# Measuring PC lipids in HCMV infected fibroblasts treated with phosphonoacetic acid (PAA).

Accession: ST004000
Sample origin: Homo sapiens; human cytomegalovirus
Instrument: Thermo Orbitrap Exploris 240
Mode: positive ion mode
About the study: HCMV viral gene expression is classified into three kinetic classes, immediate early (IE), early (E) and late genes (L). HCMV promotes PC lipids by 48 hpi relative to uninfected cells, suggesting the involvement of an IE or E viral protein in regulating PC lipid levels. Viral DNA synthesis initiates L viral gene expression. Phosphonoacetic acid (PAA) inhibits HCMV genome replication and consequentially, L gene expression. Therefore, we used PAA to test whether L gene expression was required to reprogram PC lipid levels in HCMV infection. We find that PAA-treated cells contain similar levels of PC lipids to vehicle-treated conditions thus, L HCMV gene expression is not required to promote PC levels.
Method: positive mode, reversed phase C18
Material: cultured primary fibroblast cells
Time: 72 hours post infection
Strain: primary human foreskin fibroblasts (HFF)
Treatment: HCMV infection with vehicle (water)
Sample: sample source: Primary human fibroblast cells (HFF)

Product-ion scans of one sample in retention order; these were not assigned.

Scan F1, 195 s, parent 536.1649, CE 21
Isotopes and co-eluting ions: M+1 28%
tall: 536.1652,203.0854
medium: 358.7997,299.0620
short: 367.7296,361.1585,292.7771,104.0788

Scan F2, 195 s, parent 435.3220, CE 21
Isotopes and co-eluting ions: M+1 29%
tall: 333.7596,80.9479,66.9253
medium: 407.4241,288.8356,167.0094

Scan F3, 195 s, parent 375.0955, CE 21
tall: 375.0962,291.0028
medium: 276.9863,158.8961,131.9516,104.0224,65.9447,53.0716

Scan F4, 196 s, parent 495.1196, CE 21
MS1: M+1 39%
tall: 346.9734,184.0739
medium: 386.1427,379.0003,364.9850,270.8038,108.8475,54.0074
short: 333.0047,327.6842,180.0025

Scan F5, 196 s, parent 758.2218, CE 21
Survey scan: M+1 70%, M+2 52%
tall: 758.2218
medium: 299.0620
short: 509.0110,503.1072,499.8011,429.0883,415.0370,359.0287,355.0699,328.7269,281.0515,239.0952,227.0090,225.0431,221.0841,202.0658,184.0734,167.0553,149.0450,124.9285,115.9551

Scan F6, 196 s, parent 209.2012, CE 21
tall: 209.2011
short: 204.9594,203.0859,149.0231,95.0855,60.9254

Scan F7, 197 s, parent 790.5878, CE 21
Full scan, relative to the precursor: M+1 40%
tall: 790.5896,203.0852
medium: 738.1431,509.3482,495.9875,242.9041,117.0911

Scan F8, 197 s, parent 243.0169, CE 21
tall: 204.8174,161.0291,88.0097,76.0953,73.0106,53.0498

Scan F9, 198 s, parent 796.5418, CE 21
tall: 796.5433
medium: 710.1694,624.8625,551.6357,501.8225,488.1227,437.0568,414.4070,398.9121,307.7515,224.0591,194.2381,184.9366,128.0551

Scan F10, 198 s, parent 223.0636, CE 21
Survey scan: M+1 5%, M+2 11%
tall: 223.0636
short: 211.1057,207.0325,192.2066,164.9205,149.0236,105.0584,94.9076,75.9892

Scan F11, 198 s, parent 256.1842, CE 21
tall: 256.1842
medium: 202.0777
short: 203.0851,194.0094,80.9479

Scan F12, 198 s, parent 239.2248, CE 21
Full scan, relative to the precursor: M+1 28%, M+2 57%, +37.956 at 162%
tall: 102.1277
short: 193.2264,178.9996

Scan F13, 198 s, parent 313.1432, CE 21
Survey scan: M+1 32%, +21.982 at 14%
tall: 299.0627
medium: 281.0516,91.0543,80.9478
short: 262.8938,252.9327,243.0338,160.7954

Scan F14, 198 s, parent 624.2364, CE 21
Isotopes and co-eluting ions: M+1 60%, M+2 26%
tall: 624.2343,295.1043,221.0848
medium: 491.8812,262.7223,239.0950,204.1153,201.7856,68.8836

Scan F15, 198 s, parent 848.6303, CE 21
tall: 202.0777
medium: 848.6295,203.0832
short: 597.0698,580.3690,566.5214,388.0604,169.1832,150.9867

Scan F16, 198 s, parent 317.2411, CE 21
tall: 253.9887,232.9713,203.0852,132.0736,80.9481
medium: 288.1531,209.1754,180.0988,177.0938,135.1715

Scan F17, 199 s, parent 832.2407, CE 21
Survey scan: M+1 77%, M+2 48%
tall: 832.2391
medium: 355.0692,299.0609
short: 816.9749,631.5128,445.8082,429.0851,359.0294,329.0274,285.0071,281.0502,239.0952,218.0943,139.0180,139.0106,109.9755

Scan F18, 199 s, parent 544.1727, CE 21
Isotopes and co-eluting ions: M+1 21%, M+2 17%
tall: 298.1150,212.9273,131.1344,117.0216,57.9122

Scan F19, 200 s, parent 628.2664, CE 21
tall: 490.7144,350.7314,287.1942,129.1449,82.8720

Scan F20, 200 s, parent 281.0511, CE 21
tall: 281.0509
short: 225.0790,164.2130,127.8494,53.9765

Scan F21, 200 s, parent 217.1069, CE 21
tall: 217.1062
medium: 173.0809,155.0703
short: 190.1670,69.9878

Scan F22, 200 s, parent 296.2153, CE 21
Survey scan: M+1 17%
tall: 296.2154,203.0850
medium: 281.0511,207.1857,125.1074
short: 119.9648,104.8863,96.8776,62.9902,50.9610

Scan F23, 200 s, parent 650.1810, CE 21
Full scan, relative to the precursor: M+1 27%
tall: 203.0856
medium: 452.9806
short: 544.9664,112.0202

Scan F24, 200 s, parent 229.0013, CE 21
tall: 203.0854
short: 229.0002,193.9883,129.0746,122.8902,87.9451,83.0856

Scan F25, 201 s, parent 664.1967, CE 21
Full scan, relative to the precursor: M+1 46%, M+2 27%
tall: 495.2665,221.0715,96.1049

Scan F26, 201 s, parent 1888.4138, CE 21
tall: 1815.0830,1474.2798,1261.1908,926.9031,893.1787,797.1460,561.2112,546.3822,543.8757,478.7104,447.3720,328.3303,254.1313,240.7053,203.0711,183.1059,166.0023,164.9301,152.0811

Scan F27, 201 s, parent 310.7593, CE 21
tall: 207.1856,80.9479
medium: 290.1000,125.1069,67.9607

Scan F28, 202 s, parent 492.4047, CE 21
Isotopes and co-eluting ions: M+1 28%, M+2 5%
tall: 102.1276
medium: 184.0735
short: 492.4032,292.9099,198.9982,154.9947,120.0528,100.9202,62.0785

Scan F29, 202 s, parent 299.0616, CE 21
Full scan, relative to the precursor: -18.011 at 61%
tall: 299.0618
medium: 283.0479,281.0518
short: 160.1465,61.9350,60.0522,60.0422

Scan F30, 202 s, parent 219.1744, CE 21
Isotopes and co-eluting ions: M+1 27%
tall: 219.1743
medium: 203.0855
short: 83.9128,55.9514

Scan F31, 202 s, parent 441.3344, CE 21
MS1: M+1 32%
tall: 441.3339,203.0852
short: 355.2577,202.9751,193.1192,122.1574,110.9416

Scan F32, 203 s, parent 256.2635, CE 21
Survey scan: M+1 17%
tall: 256.2633
short: 203.0852,194.0092,80.9478

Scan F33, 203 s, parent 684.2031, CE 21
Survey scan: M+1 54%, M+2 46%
tall: 684.2029
medium: 429.0887,359.0286,355.0703,203.0855
short: 493.3341,400.3268,368.7900,341.0176,299.0621,295.1017,281.0492,239.0950,225.0427,221.0843,207.9714,149.0446,111.9813,73.0468

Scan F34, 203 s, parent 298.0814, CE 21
tall: 282.0516,203.0854
medium: 298.0830,247.8819,168.1479,164.9594,132.1535,71.8846,66.0485,59.0486

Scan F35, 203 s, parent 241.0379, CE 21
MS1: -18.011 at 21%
tall: 241.0383,102.1278
medium: 202.1672,114.9728,71.0191

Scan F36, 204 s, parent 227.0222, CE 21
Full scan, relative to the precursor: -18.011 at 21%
tall: 102.1279
medium: 84.9350

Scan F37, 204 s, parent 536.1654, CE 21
tall: 536.1635,203.0859
medium: 534.4713,347.7560,344.1534,299.0619,281.0508,60.9759,59.9982

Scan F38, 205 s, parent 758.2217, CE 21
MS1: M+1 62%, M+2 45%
tall: 758.2210
medium: 429.0880,359.0283,355.0694,299.0617
short: 741.5991,720.0472,659.7737,534.9869,503.1077,475.8594,415.0359,359.2515,341.0184,292.8061,281.0511,239.0948,225.0429,221.0855,167.0553,149.0451,109.0796

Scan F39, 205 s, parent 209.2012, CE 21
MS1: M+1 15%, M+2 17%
tall: 209.2011
short: 203.0857,158.9599,149.0233

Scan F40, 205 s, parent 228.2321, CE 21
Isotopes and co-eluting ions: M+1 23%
tall: 228.2322
short: 223.7928,90.8976,59.0159

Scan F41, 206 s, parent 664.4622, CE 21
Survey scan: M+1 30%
tall: 664.4583,203.0852
short: 289.0600,262.7553,245.2528,237.8501,133.0861

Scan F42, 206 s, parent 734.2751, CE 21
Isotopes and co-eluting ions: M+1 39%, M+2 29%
tall: 584.8198,449.7259,134.0239,88.1122

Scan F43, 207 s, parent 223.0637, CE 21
tall: 223.0636
short: 207.0326,164.9204,149.0231,132.8417

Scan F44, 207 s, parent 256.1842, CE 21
tall: 256.1842
short: 194.0092

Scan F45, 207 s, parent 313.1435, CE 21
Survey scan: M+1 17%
tall: 299.0614
medium: 281.0506
short: 299.0414,272.1031,240.1886,95.0382,91.0545,82.9448

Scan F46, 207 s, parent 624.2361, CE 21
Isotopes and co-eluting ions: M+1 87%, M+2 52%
tall: 624.2350,203.0855
medium: 369.1217,295.1041,239.0949,236.1742,221.0857,202.0656

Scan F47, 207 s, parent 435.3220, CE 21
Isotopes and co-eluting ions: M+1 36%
tall: 287.0292,187.1566,178.9233,110.8909,81.1141,52.9262

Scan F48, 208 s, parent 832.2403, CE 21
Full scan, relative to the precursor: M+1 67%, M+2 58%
tall: 832.2397,355.0697
medium: 299.0619
short: 645.3044,490.2044,429.0897,418.4278,415.0383,359.0285,289.0150,281.0518,261.7652,239.0958,225.0434,221.0848,149.0444,103.9252

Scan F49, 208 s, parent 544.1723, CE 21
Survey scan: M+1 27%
tall: 514.6507,499.7041,454.7167,452.7662,342.8911,310.7578,262.1913,202.0656,158.1420,155.9072,142.1083,140.9517,103.8803,59.0699

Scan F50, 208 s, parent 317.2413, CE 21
tall: 203.0853
medium: 112.1407,102.1279,87.9890,55.9774

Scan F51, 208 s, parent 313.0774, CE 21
tall: 299.0610
medium: 297.0469,281.0518,80.9479
short: 149.0236

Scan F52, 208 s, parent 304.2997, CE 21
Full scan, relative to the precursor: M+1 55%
tall: 304.3000
medium: 203.0850
short: 196.8069,136.1408,115.1571

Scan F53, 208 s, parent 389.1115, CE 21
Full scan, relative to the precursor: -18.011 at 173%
tall: 203.0853
medium: 389.1109,305.0179,291.0021,159.1709,135.0685,69.9336

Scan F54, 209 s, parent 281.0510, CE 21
tall: 281.0510
short: 128.8448,124.9504

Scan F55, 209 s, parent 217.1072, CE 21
tall: 217.1064
medium: 173.0808,155.0701
short: 203.0027,146.0437,80.0798

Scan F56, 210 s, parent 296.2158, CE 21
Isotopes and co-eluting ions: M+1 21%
tall: 296.2155,207.1854
medium: 281.0509,125.1073
short: 152.9630

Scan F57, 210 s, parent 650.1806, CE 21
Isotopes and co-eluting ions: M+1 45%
tall: 203.0853
medium: 602.9921,527.0553,499.0271,452.9794,284.1941,235.1038,207.7966,142.1889,137.0810,71.8866,69.9496

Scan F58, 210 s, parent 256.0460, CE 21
tall: 256.0457,194.0092

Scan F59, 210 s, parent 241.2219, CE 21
tall: 202.0780,102.1278
medium: 90.9103
short: 220.0772,61.9937,52.9374

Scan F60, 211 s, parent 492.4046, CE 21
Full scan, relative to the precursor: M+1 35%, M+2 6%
tall: 102.1278
medium: 184.0739
short: 465.8489,413.4118,206.1203,205.2492,203.0853,91.9107

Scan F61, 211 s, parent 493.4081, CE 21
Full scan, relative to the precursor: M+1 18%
tall: 184.0733
medium: 102.1276
short: 370.4096,319.0480,294.1717,218.9600,160.1997,153.0199,131.8215,80.9479

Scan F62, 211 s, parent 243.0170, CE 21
tall: 243.0159,203.0848,95.0671,63.0070

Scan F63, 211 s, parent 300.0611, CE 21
tall: 282.2795,202.0777
medium: 203.0851,194.0092
short: 300.0634,282.0534,82.8761
